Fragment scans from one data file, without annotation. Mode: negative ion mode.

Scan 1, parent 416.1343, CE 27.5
mid: m/z 50.1422, 50.3462, 100.7720, 124.3445, 316.5718
high: m/z 69.6394, 69.6430, 98.2263, 236.1482

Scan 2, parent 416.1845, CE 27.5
mid: m/z 59.0137, 175.0223, 319.1933, 331.1886, 354.4354, 380.2108
high: m/z 61.9881, 263.1650

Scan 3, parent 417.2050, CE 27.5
high: m/z 61.9884, 75.0082, 136.0277, 194.9268, 225.9367, 227.9339

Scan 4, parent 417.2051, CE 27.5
mid: m/z 126.8951, 131.0662, 171.8856, 298.2494
high: m/z 59.0138, 61.9883, 192.9584, 366.2317

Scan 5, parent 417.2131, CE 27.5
low: m/z 61.9884
high: m/z 59.0138

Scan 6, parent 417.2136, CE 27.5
low: m/z 51.9242, 61.9354, 67.9689, 68.0237, 75.0526, 122.1161, 180.8056, 235.1860, 310.7685
mid: m/z 61.9882
high: m/z 59.0138

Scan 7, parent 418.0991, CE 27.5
high: m/z 61.9883

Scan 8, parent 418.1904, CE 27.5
high: m/z 54.9479, 64.0398, 74.0996, 164.8360, 254.2194, 291.0910, 359.1537

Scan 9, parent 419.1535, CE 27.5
low: m/z 69.0345, 84.9388, 100.9260, 117.9287
mid: m/z 61.9883, 100.9336, 115.9208, 319.2277, 321.2325
high: m/z 99.9259, 116.9286, 419.1531

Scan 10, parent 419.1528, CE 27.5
low: m/z 274.0661, 318.0565, 319.2277
mid: m/z 84.9386, 386.1197, 401.1427
high: m/z 99.9259, 100.9336, 115.9208, 116.9286, 419.1532

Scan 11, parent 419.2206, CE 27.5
high: m/z 59.0138, 61.9883, 79.9573, 80.9648, 96.9602, 102.0562, 134.8890, 269.9469, 310.3475

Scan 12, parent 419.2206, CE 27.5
mid: m/z 59.0137, 65.0468, 71.0551, 86.0810, 123.1597, 300.2367
high: m/z 61.9882, 85.0045

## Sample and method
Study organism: Sagittaria trifolia
Instrument: Q Exactive
Study: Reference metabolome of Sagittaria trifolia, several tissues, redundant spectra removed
